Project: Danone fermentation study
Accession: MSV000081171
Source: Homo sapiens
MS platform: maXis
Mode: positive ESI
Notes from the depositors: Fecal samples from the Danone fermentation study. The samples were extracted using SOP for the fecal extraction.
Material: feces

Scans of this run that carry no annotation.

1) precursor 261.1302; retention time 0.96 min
"m/z","rel. int."
"125.0919","8"
"137.0564","4"
"143.1095","41"
"162.0852","8"
"171.0854","54"
"180.0890","62"
"181.0962","6"
"182.0890","4"
"199.0608","5"
"200.9776","5"
"217.0745","13"
"233.0670","6"
"243.0245","7"
"261.1282","100"

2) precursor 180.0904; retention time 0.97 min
"m/z","rel. int."
"97.1039","4"
"105.0335","10"
"118.0458","4"
"125.0942","8"
"143.1069","5"
"151.0685","10"
"155.0410","3"
"162.0862","10"
"171.0848","100"
"171.2206","6"
"172.0855","4"
"173.1277","4"
"176.0002","4"
"180.0904","63"

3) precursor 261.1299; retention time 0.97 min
"m/z","rel. int."
"125.0951","12"
"125.9608","7"
"143.1075","16"
"155.0373","6"
"162.0835","16"
"169.0016","6"
"171.0865","67"
"180.0887","56"
"183.1037","6"
"201.0269","8"
"206.0173","6"
"217.0752","23"
"235.0795","7"
"261.1272","100"

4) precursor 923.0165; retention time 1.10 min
"m/z","rel. int."
"245.9336","9"
"247.9330","23"
"321.9306","16"
"339.9464","6"
"341.9298","7"
"453.9492","14"
"565.9600","18"
"566.9683","5"
"657.9726","5"
"677.9772","36"
"678.9802","8"
"789.9893","50"
"790.9829","6"
"923.0131","100"

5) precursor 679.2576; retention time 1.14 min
"m/z","rel. int."
"187.0021","3"
"252.9788","3"
"336.2749","3"
"337.0482","7"
"337.1035","55"
"338.1129","11"
"365.0446","3"
"365.1340","100"
"366.1400","11"
"367.1115","3"
"367.1430","3"
"420.4550","3"
"453.0551","3"
"491.2009","4"

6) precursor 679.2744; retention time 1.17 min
"m/z","rel. int."
"306.8463","2"
"337.1057","37"
"338.1036","10"
"339.1045","4"
"365.1352","100"
"366.0083","3"
"366.1366","10"
"367.1415","4"
"373.9705","3"
"391.9460","2"
"405.8343","3"
"485.0604","3"
"516.9550","3"
"546.6154","3"

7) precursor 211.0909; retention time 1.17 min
"m/z","rel. int."
"97.0985","6"
"99.0458","11"
"105.0340","52"
"106.0368","4"
"106.9658","5"
"149.0596","100"
"150.0621","4"
"151.0041","4"
"164.9786","4"
"168.1211","3"
"189.0504","6"
"194.9509","7"
"207.0233","8"
"211.0916","12"

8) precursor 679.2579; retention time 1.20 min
"m/z","rel. int."
"287.9317","3"
"293.0335","3"
"336.7998","4"
"337.1037","54"
"338.1084","10"
"342.2620","3"
"365.0659","4"
"365.1349","100"
"366.1373","14"
"367.1330","4"
"377.9481","3"
"401.1041","4"
"423.0458","3"
"543.9564","3"

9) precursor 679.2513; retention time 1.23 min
"m/z","rel. int."
"317.0066","3"
"337.1049","44"
"338.1033","9"
"365.1371","100"
"365.2018","2"
"366.1364","17"
"367.1444","3"
"443.1262","3"
"473.0017","2"
"545.4528","3"
"676.9988","3"

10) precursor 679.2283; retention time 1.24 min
"m/z","rel. int."
"144.1040","3"
"283.0304","3"
"299.3259","3"
"337.1056","52"
"338.0995","10"
"365.1365","100"
"366.1394","31"
"367.1332","4"
"394.0806","3"
"420.0585","3"
"497.0623","3"
"550.5975","3"
"585.5248","3"
"601.5200","4"

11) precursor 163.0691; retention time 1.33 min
"m/z","rel. int."
"96.0138","10"
"100.9912","8"
"105.0323","100"
"106.0341","12"
"122.0223","7"
"131.0210","6"
"137.0133","7"
"139.0576","11"

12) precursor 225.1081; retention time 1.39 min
"m/z","rel. int."
"83.0857","10"
"116.9597","8"
"136.0809","7"
"147.9031","7"
"159.9610","8"
"163.0307","7"
"170.9600","9"
"174.0720","7"
"182.9509","11"
"184.9532","8"
"203.0442","12"
"204.0664","11"
"223.0960","11"
"225.1082","100"

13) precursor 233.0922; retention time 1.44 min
"m/z","rel. int."
"105.0312","100"
"155.0684","37"
"165.0209","32"
"179.0276","32"
"184.9870","30"
"187.9335","33"
"197.0179","35"
"207.0541","32"
"211.0261","31"
"214.0915","30"
"215.0206","62"
"217.1037","40"
"219.0246","31"

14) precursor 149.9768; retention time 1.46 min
"m/z","rel. int."
"77.0376","24"
"82.0130","10"
"99.0032","9"
"104.0067","9"
"105.0341","100"
"115.0093","9"
"116.9654","12"
"127.0529","16"
"128.0134","7"
"132.0047","31"
"140.9527","10"
"144.9580","8"
"149.9771","92"

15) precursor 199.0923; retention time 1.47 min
"m/z","rel. int."
"95.0845","9"
"106.0405","8"
"121.0625","6"
"135.9483","7"
"157.0172","5"
"165.0905","7"
"167.1030","5"
"176.0110","13"
"180.1474","7"
"181.0575","13"
"181.0910","22"
"183.1005","7"
"189.0411","6"
"199.0933","100"

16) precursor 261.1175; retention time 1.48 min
"m/z","rel. int."
"99.0784","33"
"146.0042","60"
"187.9975","48"
"207.1421","100"
"219.0443","50"
"225.1400","56"
"236.8880","67"

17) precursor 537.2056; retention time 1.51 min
"m/z","rel. int."
"139.0362","9"
"149.0614","7"
"198.0649","4"
"204.7808","4"
"223.0868","4"
"225.1080","10"
"235.0858","4"
"337.1044","100"
"338.1078","15"
"362.9198","4"
"365.1318","6"
"445.9883","4"
"482.4150","4"
"521.3019","4"

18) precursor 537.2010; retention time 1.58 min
"m/z","rel. int."
"137.0814","2"
"139.0387","4"
"223.0948","7"
"225.1086","15"
"227.0929","3"
"337.1042","100"
"338.1071","30"
"339.1128","2"
"406.0673","2"
"411.1938","2"
"426.0077","2"
"495.1132","2"

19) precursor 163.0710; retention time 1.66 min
"m/z","rel. int."
"105.0320","100"
"106.0363","12"
"118.9421","10"
"121.0416","22"
"139.0425","20"
"140.0396","18"
"144.0325","19"
"144.9839","13"
"148.0393","19"

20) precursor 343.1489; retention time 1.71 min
"m/z","rel. int."
"85.0265","3"
"105.0317","22"
"106.0406","7"
"139.0393","9"
"163.0746","100"
"164.0800","12"
"181.0533","6"
"233.0444","4"
"254.0303","4"
"255.0597","6"
"257.0350","4"
"264.0678","3"
"319.0762","3"
"321.1050","4"

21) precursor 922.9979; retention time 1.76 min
"m/z","rel. int."
"229.9195","11"
"245.9377","9"
"247.9324","41"
"319.9333","10"
"321.9299","21"
"453.9500","15"
"545.9565","14"
"563.9610","14"
"565.9633","38"
"675.9834","11"
"677.9745","66"
"678.9739","9"
"789.9888","100"
"790.9916","18"

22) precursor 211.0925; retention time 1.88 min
"m/z","rel. int."
"105.0333","65"
"113.0223","7"
"123.0474","8"
"125.9876","8"
"127.0257","9"
"135.0758","7"
"149.0371","12"
"149.0601","100"
"150.0614","7"
"153.0698","7"
"169.9667","7"
"186.9728","8"
"193.1260","13"
"202.0535","11"

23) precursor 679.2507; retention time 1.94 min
"m/z","rel. int."
"123.0364","2"
"149.0576","2"
"199.0341","2"
"337.0122","2"
"337.1040","52"
"338.0637","2"
"338.1066","5"
"339.1152","4"
"365.1358","100"
"366.1405","16"
"379.9963","3"
"557.2582","2"
"637.5751","2"
"677.1998","4"

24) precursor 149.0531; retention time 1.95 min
"m/z","rel. int."
"75.9562","6"
"96.0279","9"
"105.0329","100"

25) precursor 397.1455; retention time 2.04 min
"m/z","rel. int."
"133.0656","6"
"149.0590","9"
"167.0671","6"
"184.0685","6"
"185.0832","7"
"209.0788","17"
"215.0194","10"
"221.1202","8"
"225.0715","7"
"303.0864","7"
"323.2006","8"
"331.1127","7"
"395.1886","9"
"397.1418","100"

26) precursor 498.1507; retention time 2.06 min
"m/z","rel. int."
"87.0420","10"
"133.0476","22"
"153.0540","11"
"154.0642","12"
"185.0802","100"
"194.0550","11"
"197.0887","9"
"227.0939","21"
"281.0974","20"
"317.1211","16"
"337.0993","11"
"365.1368","9"
"403.0850","12"
"498.1449","49"

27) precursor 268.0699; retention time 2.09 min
"m/z","rel. int."
"113.9646","28"
"153.0565","36"
"167.1041","32"
"179.0038","29"
"180.0055","41"
"189.1315","45"
"190.9404","37"
"209.0728","28"
"221.9042","42"
"233.0759","28"
"240.9260","32"
"251.0763","32"
"254.0096","30"
"268.0695","100"

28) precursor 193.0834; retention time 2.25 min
"m/z","rel. int."
"94.0337","11"
"101.0562","8"
"105.0339","7"
"119.9670","6"
"123.1222","10"
"135.0712","8"
"151.0763","5"
"159.0688","13"
"163.9452","10"
"164.1104","7"
"193.0850","100"

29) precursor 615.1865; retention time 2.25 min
"m/z","rel. int."
"88.0385","3"
"105.0353","3"
"228.0285","3"
"229.0769","3"
"299.1506","4"
"301.0685","17"
"303.1039","3"
"337.1035","100"
"338.1107","18"
"346.0726","3"
"381.7526","3"
"411.1554","3"
"511.1975","4"
"613.2709","3"

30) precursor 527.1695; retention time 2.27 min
"m/z","rel. int."
"225.2572","11"
"283.1414","18"
"306.9825","10"
"329.0789","15"
"337.1007","40"
"338.0791","9"
"339.1043","11"
"339.1402","10"
"355.1428","9"
"371.0648","10"
"403.1400","11"
"408.2047","11"
"465.1763","9"
"527.1730","100"
